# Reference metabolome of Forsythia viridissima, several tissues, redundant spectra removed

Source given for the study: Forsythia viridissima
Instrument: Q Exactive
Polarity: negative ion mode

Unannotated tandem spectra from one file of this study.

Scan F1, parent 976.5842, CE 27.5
97.8975 883
173.9518 822
297.2955 852
390.0023 973
696.4969 999

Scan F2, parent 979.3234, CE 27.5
133.0294 345
135.0451 407
151.0399 100
161.0242 970
177.0555 68
179.0347 288
203.0347 163
487.1452 226
621.1815 999
622.1844 84

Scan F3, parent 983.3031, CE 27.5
85.0295 62
87.0087 14
93.0346 25
127.0401 16
161.0243 16
173.0452 11
191.0560 999
192.0593 26
353.0873 197
354.0909 12

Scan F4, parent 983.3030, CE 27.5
85.0294 63
87.0087 13
93.0345 26
127.0400 17
135.0451 10
161.0242 17
173.0451 11
191.0559 999
192.0593 22
353.0872 183

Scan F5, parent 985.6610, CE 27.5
277.2169 21
471.3474 999
472.3511 91

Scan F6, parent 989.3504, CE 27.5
85.0294 56
87.0087 13
93.0345 24
127.0401 16
135.0452 10
161.0242 16
191.0560 999
192.0594 24
353.0873 222
354.0906 13

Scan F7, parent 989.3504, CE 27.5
85.0294 56
87.0087 13
93.0345 24
127.0401 16
135.0452 10
161.0242 16
191.0560 999
192.0594 24
353.0873 222
354.0906 13

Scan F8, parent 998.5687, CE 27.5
70.7404 892
70.7437 999
268.6924 669
388.2003 703
492.7655 832

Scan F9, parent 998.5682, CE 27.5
89.0272 803
128.0858 825
155.1520 908
193.8867 937
199.7759 966
430.6870 963
499.2188 979
643.5212 999
